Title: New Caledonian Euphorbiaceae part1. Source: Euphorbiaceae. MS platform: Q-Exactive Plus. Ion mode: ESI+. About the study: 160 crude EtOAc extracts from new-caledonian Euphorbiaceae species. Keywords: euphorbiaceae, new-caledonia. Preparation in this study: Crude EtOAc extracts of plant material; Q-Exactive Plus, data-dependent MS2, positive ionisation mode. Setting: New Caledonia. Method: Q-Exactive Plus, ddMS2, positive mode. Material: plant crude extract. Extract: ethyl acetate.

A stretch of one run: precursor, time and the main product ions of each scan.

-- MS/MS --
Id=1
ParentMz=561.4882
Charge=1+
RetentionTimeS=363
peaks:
(57.071 26%)|(67.055 70%)|(69.070 46%)
(81.070 100%)|(83.086 49%)|(93.070 27%)
(95.086 93%)|(97.101 30%)|(107.086 27%)
(109.101 56%)|(119.086 21%)|(121.101 31%)
(123.117 22%)|(135.117 30%)

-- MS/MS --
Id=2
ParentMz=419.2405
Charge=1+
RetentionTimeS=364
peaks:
(67.055 2%)|(81.070 4%)|(95.086 6%)
(109.101 5%)|(121.101 3%)|(135.117 2%)
(137.060 15%)|(147.117 2%)|(235.977 6%)
(253.987 2%)|(277.178 2%)|(317.172 100%)
(318.175 14%)|(335.183 8%)

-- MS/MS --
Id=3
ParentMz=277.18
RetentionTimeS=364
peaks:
(55.055 21%)|(67.055 42%)|(69.070 36%)
(79.055 52%)|(81.070 55%)|(93.070 100%)
(95.049 23%)|(95.086 31%)|(105.070 25%)
(107.086 64%)|(121.101 32%)|(135.117 29%)
(137.060 27%)|(147.117 23%)

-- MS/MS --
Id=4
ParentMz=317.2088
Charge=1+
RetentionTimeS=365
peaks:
(54.008 5%)|(60.045 7%)|(69.071 6%)
(145.045 6%)|(223.138 5%)|(307.284 6%)
(317.209 100%)

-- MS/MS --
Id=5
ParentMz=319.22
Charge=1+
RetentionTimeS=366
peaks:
(55.055 2%)|(60.045 2%)|(69.070 2%)
(81.070 2%)|(93.070 2%)|(95.086 2%)
(107.086 2%)|(109.101 2%)|(123.117 2%)
(133.102 2%)|(159.044 10%)|(160.052 100%)
(161.055 7%)|(213.204 2%)

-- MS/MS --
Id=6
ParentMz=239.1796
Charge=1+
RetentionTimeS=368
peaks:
(95.086 31%)|(109.101 23%)|(131.086 51%)
(143.086 19%)|(145.101 41%)|(155.085 34%)
(157.101 23%)|(169.101 100%)|(170.105 13%)
(183.117 87%)|(197.132 58%)|(210.140 13%)
(211.148 12%)|(239.179 71%)

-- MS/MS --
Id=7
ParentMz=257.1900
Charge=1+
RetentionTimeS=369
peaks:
(55.055 17%)|(83.086 23%)|(85.065 14%)
(131.086 28%)|(143.086 12%)|(145.101 45%)
(157.101 22%)|(159.117 14%)|(169.101 46%)
(171.117 100%)|(173.132 15%)|(183.117 26%)
(199.148 13%)|(239.179 21%)

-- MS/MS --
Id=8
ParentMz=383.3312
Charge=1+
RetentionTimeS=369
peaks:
(81.070 66%)|(93.070 42%)|(95.086 100%)
(107.086 59%)|(109.101 74%)|(119.086 68%)
(121.101 69%)|(133.101 44%)|(135.117 49%)
(147.117 53%)|(149.132 64%)|(161.132 83%)
(163.148 49%)|(175.148 51%)

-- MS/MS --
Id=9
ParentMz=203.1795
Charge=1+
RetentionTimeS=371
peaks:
(81.070 19%)|(93.070 14%)|(95.086 51%)
(105.070 21%)|(107.086 30%)|(109.101 35%)
(119.086 21%)|(121.101 15%)|(123.117 7%)
(133.101 24%)|(147.117 47%)|(161.132 19%)
(175.148 11%)|(203.179 100%)

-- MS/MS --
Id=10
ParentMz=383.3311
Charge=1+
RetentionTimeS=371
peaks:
(81.070 61%)|(95.086 100%)|(105.070 39%)
(107.086 56%)|(109.101 52%)|(119.086 62%)
(121.101 64%)|(133.101 42%)|(135.117 52%)
(147.117 41%)|(149.132 55%)|(161.132 60%)
(175.148 45%)|(191.179 57%)

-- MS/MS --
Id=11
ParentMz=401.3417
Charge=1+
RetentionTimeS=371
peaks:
(81.070 51%)|(85.065 57%)|(95.086 83%)
(107.086 48%)|(109.101 53%)|(119.086 41%)
(121.101 49%)|(135.117 47%)|(149.132 40%)
(161.132 52%)|(163.148 43%)|(189.164 32%)
(191.179 35%)|(283.263 100%)

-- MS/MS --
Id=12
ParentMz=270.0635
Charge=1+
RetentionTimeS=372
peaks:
(116.985 83%)|(131.000 44%)|(134.995 11%)
(143.000 20%)|(145.016 11%)|(158.995 83%)
(161.011 19%)|(173.011 42%)|(174.990 46%)
(177.006 16%)|(189.006 17%)|(247.047 100%)
(248.050 9%)|(265.058 31%)

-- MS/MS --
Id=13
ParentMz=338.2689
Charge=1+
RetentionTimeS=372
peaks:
(67.055 25%)|(69.070 34%)|(81.070 48%)
(93.070 23%)|(95.086 43%)|(109.101 25%)
(121.101 31%)|(128.144 19%)|(139.112 34%)
(191.001 21%)|(278.247 27%)|(296.258 100%)
(310.274 36%)|(338.269 25%)

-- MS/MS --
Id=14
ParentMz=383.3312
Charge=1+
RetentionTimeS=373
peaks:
(81.070 72%)|(95.086 100%)|(107.086 54%)
(109.101 70%)|(119.086 81%)|(121.101 72%)
(133.101 46%)|(135.117 53%)|(147.117 46%)
(149.133 57%)|(161.133 82%)|(163.148 44%)
(175.148 49%)|(191.179 66%)

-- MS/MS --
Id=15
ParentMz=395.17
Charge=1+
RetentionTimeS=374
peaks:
(57.071 3%)|(98.097 100%)|(99.100 5%)
(174.990 4%)|(182.154 17%)|(185.011 5%)
(187.007 3%)|(189.006 13%)|(191.001 5%)
(199.026 3%)|(203.021 5%)|(311.117 52%)
(312.120 6%)|(395.175 3%)

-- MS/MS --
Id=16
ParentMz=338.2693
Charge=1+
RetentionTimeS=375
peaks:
(60.045 12%)|(67.055 16%)|(69.071 11%)
(81.070 24%)|(95.086 23%)|(109.101 12%)
(116.972 8%)|(121.101 10%)|(140.107 15%)
(261.221 12%)|(278.248 30%)|(296.258 100%)
(297.262 15%)|(338.268 10%)

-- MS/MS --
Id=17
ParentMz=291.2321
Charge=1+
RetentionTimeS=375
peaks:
(67.055 35%)|(69.070 19%)|(79.055 45%)
(81.070 55%)|(83.086 18%)|(93.070 100%)
(95.086 44%)|(107.086 76%)|(109.101 28%)
(119.086 19%)|(121.101 71%)|(133.101 22%)
(135.117 87%)|(149.133 50%)

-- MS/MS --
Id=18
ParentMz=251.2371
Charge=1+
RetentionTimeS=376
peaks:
(55.055 13%)|(57.034 39%)|(57.071 31%)
(67.055 36%)|(69.071 22%)|(71.086 33%)
(81.070 58%)|(83.086 17%)|(95.086 100%)
(97.102 13%)|(109.102 41%)|(121.101 16%)
(169.159 52%)|(251.237 10%)

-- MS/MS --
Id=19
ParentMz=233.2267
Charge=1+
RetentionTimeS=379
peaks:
(67.055 49%)|(69.071 16%)|(79.055 22%)
(81.070 60%)|(83.086 10%)|(93.070 38%)
(95.086 56%)|(107.086 29%)|(109.102 21%)
(121.101 100%)|(135.117 71%)|(149.133 28%)
(151.148 10%)|(233.226 26%)

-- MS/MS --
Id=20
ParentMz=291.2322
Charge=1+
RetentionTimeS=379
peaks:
(67.055 34%)|(69.070 18%)|(79.055 54%)
(81.070 57%)|(93.070 100%)|(95.086 43%)
(107.086 81%)|(109.101 22%)|(119.086 22%)
(121.101 70%)|(133.101 21%)|(135.117 72%)
(149.132 45%)|(161.132 19%)

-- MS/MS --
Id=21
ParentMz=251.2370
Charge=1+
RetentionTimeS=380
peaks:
(55.019 44%)|(55.055 28%)|(57.034 27%)
(57.071 31%)|(67.055 39%)|(69.070 100%)
(81.070 65%)|(83.086 70%)|(95.086 86%)
(107.086 29%)|(109.101 38%)|(135.117 32%)
(153.127 57%)|(169.159 27%)

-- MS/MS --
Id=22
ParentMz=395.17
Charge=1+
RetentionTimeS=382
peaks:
(57.070 3%)|(69.070 3%)|(81.070 4%)
(95.086 4%)|(98.097 100%)|(99.100 6%)
(107.086 3%)|(109.102 3%)|(182.154 17%)
(189.006 5%)|(201.042 3%)|(311.117 64%)
(312.121 5%)|(395.174 3%)

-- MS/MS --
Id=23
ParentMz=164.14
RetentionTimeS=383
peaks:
(72.938 15%)|(81.070 1%)|(90.948 6%)
(95.086 1%)|(100.025 1%)|(107.086 2%)
(113.964 55%)|(114.965 1%)|(119.086 1%)
(121.101 1%)|(131.974 17%)|(135.104 1%)
(140.984 2%)|(164.143 100%)

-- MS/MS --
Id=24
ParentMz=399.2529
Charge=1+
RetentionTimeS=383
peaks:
(69.070 19%)|(81.070 28%)|(95.086 38%)
(107.086 27%)|(109.101 28%)|(121.101 23%)
(123.117 25%)|(135.116 22%)|(147.116 20%)
(185.132 24%)|(296.294 24%)|(307.242 100%)
(335.236 21%)|(353.248 31%)

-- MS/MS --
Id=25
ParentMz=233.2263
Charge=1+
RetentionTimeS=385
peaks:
(67.055 52%)|(69.070 11%)|(79.055 22%)
(81.070 55%)|(83.086 10%)|(93.070 37%)
(95.086 60%)|(107.086 30%)|(109.101 22%)
(121.101 100%)|(135.117 77%)|(149.132 22%)
(151.148 10%)|(233.226 26%)

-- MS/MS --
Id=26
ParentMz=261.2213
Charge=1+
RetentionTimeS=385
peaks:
(67.055 56%)|(79.055 30%)|(81.070 84%)
(93.070 52%)|(95.086 75%)|(107.086 39%)
(109.101 47%)|(121.101 70%)|(135.117 58%)
(147.117 36%)|(149.132 36%)|(161.132 29%)
(243.211 87%)|(261.221 100%)

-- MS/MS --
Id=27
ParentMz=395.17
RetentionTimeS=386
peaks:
(98.097 100%)|(131.000 7%)|(167.036 9%)
(174.990 13%)|(182.154 16%)|(185.011 10%)
(187.027 18%)|(189.022 8%)|(195.032 7%)
(201.042 10%)|(203.021 6%)|(213.042 11%)
(311.117 55%)|(312.121 8%)

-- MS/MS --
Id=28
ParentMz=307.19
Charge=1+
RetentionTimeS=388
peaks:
(57.071 10%)|(69.070 30%)|(81.070 21%)
(83.086 13%)|(95.086 19%)|(109.101 10%)
(123.044 26%)|(133.064 13%)|(149.060 28%)
(163.075 35%)|(167.034 100%)|(177.054 27%)
(177.091 10%)|(289.180 13%)

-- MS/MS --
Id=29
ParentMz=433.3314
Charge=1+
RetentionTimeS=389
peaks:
(55.055 16%)|(67.055 20%)|(71.086 100%)
(81.070 25%)|(93.070 16%)|(95.086 43%)
(99.081 52%)|(105.070 26%)|(109.101 17%)
(119.086 30%)|(131.085 22%)|(139.112 14%)
(145.101 13%)|(317.247 14%)

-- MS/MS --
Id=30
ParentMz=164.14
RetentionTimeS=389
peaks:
(72.938 14%)|(81.070 2%)|(90.948 6%)
(93.070 2%)|(95.086 1%)|(99.948 1%)
(107.086 3%)|(113.964 56%)|(114.965 1%)
(119.085 1%)|(121.101 2%)|(131.974 16%)
(133.953 1%)|(164.143 100%)

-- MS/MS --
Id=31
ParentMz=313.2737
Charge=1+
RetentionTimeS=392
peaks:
(55.055 8%)|(57.034 31%)|(57.071 100%)
(67.055 15%)|(69.070 14%)|(71.086 77%)
(81.070 24%)|(83.086 22%)|(85.102 44%)
(95.086 37%)|(97.101 14%)|(109.101 20%)
(123.117 8%)|(313.275 12%)

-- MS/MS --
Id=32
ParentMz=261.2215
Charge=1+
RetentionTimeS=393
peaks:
(67.055 52%)|(79.055 54%)|(81.070 77%)
(93.070 100%)|(95.086 71%)|(107.086 83%)
(109.101 31%)|(119.086 31%)|(121.101 92%)
(135.117 80%)|(149.132 60%)|(163.148 44%)
(243.211 51%)|(261.221 66%)

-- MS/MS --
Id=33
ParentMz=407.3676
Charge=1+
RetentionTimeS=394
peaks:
(69.070 45%)|(81.070 61%)|(95.086 100%)
(107.086 49%)|(109.101 82%)|(119.086 33%)
(121.101 51%)|(123.117 39%)|(133.101 32%)
(135.117 41%)|(147.117 37%)|(149.132 41%)
(161.132 31%)|(407.368 43%)

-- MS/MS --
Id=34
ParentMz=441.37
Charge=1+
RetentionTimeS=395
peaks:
(64.028 38%)|(69.070 49%)|(81.070 69%)
(95.086 98%)|(107.086 74%)|(109.101 100%)
(119.086 44%)|(121.101 83%)|(123.117 39%)
(133.101 55%)|(135.117 60%)|(147.117 44%)
(149.132 49%)|(161.132 38%)

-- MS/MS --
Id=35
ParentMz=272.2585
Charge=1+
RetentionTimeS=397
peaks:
(55.055 44%)|(57.071 68%)|(69.070 100%)
(71.086 36%)|(81.070 44%)|(83.086 98%)
(93.070 26%)|(95.086 42%)|(97.102 75%)
(107.086 28%)|(109.101 35%)|(111.117 21%)
(121.101 28%)|(135.117 23%)

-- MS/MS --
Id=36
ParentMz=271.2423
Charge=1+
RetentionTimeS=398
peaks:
(81.070 32%)|(95.086 46%)|(107.086 26%)
(109.101 63%)|(121.101 32%)|(133.101 23%)
(147.117 25%)|(149.133 37%)|(161.133 35%)
(163.148 34%)|(175.148 42%)|(201.164 30%)
(215.180 29%)|(271.242 100%)

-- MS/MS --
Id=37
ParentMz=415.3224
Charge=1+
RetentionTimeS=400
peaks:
(81.070 52%)|(95.086 100%)|(107.086 49%)
(109.101 66%)|(121.101 60%)|(133.101 46%)
(135.117 66%)|(147.117 52%)|(149.133 44%)
(159.117 41%)|(161.132 40%)|(173.132 53%)
(177.128 49%)|(191.143 71%)

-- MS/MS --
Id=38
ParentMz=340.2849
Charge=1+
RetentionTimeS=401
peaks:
(55.055 24%)|(57.071 22%)|(60.045 100%)
(67.055 18%)|(69.070 53%)|(81.070 37%)
(83.086 58%)|(95.086 41%)|(97.102 47%)
(109.101 27%)|(142.159 33%)|(280.263 34%)
(298.274 69%)|(340.285 24%)

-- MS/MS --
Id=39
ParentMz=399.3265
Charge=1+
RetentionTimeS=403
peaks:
(81.070 31%)|(93.070 25%)|(95.086 41%)
(107.086 39%)|(109.102 24%)|(119.086 26%)
(121.101 38%)|(133.101 22%)|(135.117 24%)
(147.117 22%)|(149.133 100%)|(161.133 45%)
(163.148 31%)|(175.148 28%)

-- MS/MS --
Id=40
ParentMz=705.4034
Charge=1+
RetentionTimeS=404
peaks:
(185.042 1%)|(347.094 5%)|(543.351 89%)
(544.354 16%)|(705.403 100%)

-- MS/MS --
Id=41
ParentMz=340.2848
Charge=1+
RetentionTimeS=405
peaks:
(57.071 16%)|(60.045 41%)|(69.070 20%)
(71.086 9%)|(81.070 13%)|(83.086 20%)
(95.086 15%)|(97.102 16%)|(109.102 11%)
(142.159 19%)|(172.133 9%)|(280.264 42%)
(298.274 100%)|(299.277 15%)

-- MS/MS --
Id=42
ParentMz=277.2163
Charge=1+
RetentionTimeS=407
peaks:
(67.055 30%)|(69.071 24%)|(71.086 25%)
(79.055 50%)|(81.070 49%)|(93.070 100%)
(95.086 47%)|(105.070 24%)|(107.086 69%)
(109.101 22%)|(121.101 56%)|(135.117 64%)
(149.132 24%)|(277.217 30%)

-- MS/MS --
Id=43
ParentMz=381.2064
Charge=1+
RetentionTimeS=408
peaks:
(57.071 13%)|(85.065 8%)|(173.132 8%)
(203.070 10%)|(251.070 10%)|(269.081 10%)
(279.138 10%)|(281.153 31%)|(295.133 42%)
(307.133 100%)|(308.137 16%)|(325.143 46%)
(326.147 7%)|(335.201 16%)

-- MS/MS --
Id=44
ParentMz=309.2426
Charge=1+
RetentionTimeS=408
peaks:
(67.055 37%)|(69.070 26%)|(71.086 100%)
(79.055 35%)|(81.070 52%)|(93.070 67%)
(95.086 46%)|(99.081 59%)|(107.086 38%)
(121.101 38%)|(135.117 45%)|(151.112 25%)
(161.133 24%)|(179.143 74%)

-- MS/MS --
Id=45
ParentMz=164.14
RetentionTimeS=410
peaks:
(72.938 18%)|(81.070 2%)|(90.948 7%)
(95.086 2%)|(99.948 1%)|(107.086 2%)
(113.964 68%)|(114.967 1%)|(115.943 1%)
(131.974 20%)|(133.953 2%)|(140.985 2%)
(154.990 1%)|(164.143 100%)

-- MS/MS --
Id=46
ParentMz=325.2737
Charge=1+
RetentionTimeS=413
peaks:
(57.071 27%)|(67.055 62%)|(69.070 36%)
(71.086 18%)|(79.055 16%)|(81.070 100%)
(83.086 25%)|(95.086 90%)|(107.085 23%)
(109.101 56%)|(119.085 17%)|(121.102 25%)
(123.117 22%)|(223.144 18%)

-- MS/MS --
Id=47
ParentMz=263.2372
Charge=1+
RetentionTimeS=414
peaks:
(67.055 69%)|(69.071 23%)|(81.070 100%)
(83.086 20%)|(93.070 24%)|(95.086 99%)
(107.086 19%)|(109.102 57%)|(121.101 24%)
(123.117 27%)|(133.101 21%)|(135.117 17%)
(245.226 19%)|(263.237 23%)

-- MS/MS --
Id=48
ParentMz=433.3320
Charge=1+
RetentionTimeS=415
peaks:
(55.055 21%)|(67.055 30%)|(71.086 100%)
(81.070 35%)|(93.070 26%)|(95.086 56%)
(97.102 38%)|(99.081 49%)|(105.070 33%)
(109.102 26%)|(119.086 27%)|(125.096 26%)
(161.133 27%)|(175.148 28%)

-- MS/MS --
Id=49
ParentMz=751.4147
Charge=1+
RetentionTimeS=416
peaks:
(122.058 10%)|(167.056 15%)|(181.071 11%)
(239.064 18%)|(399.190 23%)|(441.237 29%)
(457.234 100%)|(485.227 12%)|(500.250 30%)
(675.362 32%)|(676.369 26%)|(703.394 46%)
(704.395 12%)|(718.418 18%)

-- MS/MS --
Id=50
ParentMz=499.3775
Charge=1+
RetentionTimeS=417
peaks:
(81.070 16%)|(95.086 35%)|(107.086 18%)
(109.101 20%)|(119.086 17%)|(121.101 21%)
(133.101 15%)|(135.117 25%)|(175.148 29%)
(177.164 27%)|(189.164 28%)|(203.179 32%)
(481.368 17%)|(499.378 100%)

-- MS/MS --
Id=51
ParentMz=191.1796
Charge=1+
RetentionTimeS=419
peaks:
(55.055 7%)|(69.071 24%)|(81.070 11%)
(83.086 12%)|(93.070 20%)|(95.086 61%)
(97.102 9%)|(107.086 39%)|(109.102 32%)
(121.101 71%)|(123.117 6%)|(135.117 60%)
(149.133 14%)|(191.180 100%)

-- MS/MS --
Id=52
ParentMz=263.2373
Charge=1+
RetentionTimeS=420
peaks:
(67.055 66%)|(69.071 24%)|(79.055 14%)
(81.070 100%)|(83.086 20%)|(93.070 22%)
(95.086 94%)|(107.086 17%)|(109.102 58%)
(121.101 21%)|(123.117 24%)|(133.101 20%)
(245.227 16%)|(263.237 20%)

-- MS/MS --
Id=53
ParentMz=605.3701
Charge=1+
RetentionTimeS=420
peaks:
(69.034 64%)|(69.071 95%)|(81.071 87%)
(83.086 58%)|(93.070 74%)|(95.086 100%)
(107.086 68%)|(109.102 60%)|(119.086 56%)
(121.101 59%)|(133.101 58%)|(211.112 61%)
(253.123 95%)|(279.138 56%)

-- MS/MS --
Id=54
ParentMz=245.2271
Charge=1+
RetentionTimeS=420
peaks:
(81.071 58%)|(93.071 46%)|(95.086 71%)
(107.086 47%)|(109.102 40%)|(121.102 67%)
(133.102 65%)|(135.117 42%)|(147.117 51%)
(149.133 50%)|(161.133 74%)|(163.148 47%)
(175.149 55%)|(245.227 100%)

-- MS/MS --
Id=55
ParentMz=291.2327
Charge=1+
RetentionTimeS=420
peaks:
(81.071 35%)|(95.086 66%)|(109.102 35%)
(121.102 25%)|(123.117 30%)|(133.102 15%)
(135.117 26%)|(137.133 20%)|(147.117 18%)
(149.133 32%)|(175.149 18%)|(189.164 18%)
(245.227 100%)|(246.231 15%)

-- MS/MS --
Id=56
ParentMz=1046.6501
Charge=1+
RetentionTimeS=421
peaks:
(508.313 8%)|(621.396 9%)|(732.427 9%)
(845.512 20%)|(903.589 9%)|(958.601 10%)
(974.629 28%)|(975.627 10%)|(1002.625 64%)
(1003.628 22%)|(1018.654 20%)|(1019.659 7%)
(1028.635 12%)|(1046.650 100%)

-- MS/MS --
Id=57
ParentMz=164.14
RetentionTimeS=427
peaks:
(72.938 20%)|(81.070 2%)|(90.948 9%)
(95.086 1%)|(99.948 1%)|(107.086 2%)
(113.964 75%)|(114.965 1%)|(131.974 23%)
(133.953 2%)|(135.104 1%)|(140.984 2%)
(154.990 2%)|(164.143 100%)

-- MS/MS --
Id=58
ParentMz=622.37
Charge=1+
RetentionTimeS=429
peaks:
(63.950 74%)|(69.071 58%)|(81.070 59%)
(95.086 82%)|(107.086 67%)|(109.102 56%)
(119.086 59%)|(133.101 67%)|(157.101 54%)
(173.096 86%)|(185.096 74%)|(203.107 83%)
(237.128 100%)|(295.133 56%)

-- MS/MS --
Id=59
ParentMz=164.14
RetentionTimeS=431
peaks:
(55.935 1%)|(72.938 23%)|(81.070 1%)
(90.948 10%)|(99.949 2%)|(107.086 3%)
(113.964 85%)|(114.965 2%)|(115.943 2%)
(131.974 26%)|(133.954 3%)|(140.984 2%)
(154.990 2%)|(164.143 100%)

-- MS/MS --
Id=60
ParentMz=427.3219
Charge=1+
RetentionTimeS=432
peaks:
(55.055 7%)|(57.071 19%)|(69.071 100%)
(81.070 14%)|(83.086 27%)|(93.070 6%)
(95.086 17%)|(107.086 12%)|(109.102 12%)
(119.086 7%)|(121.101 11%)|(133.101 6%)
(135.117 10%)|(147.117 8%)
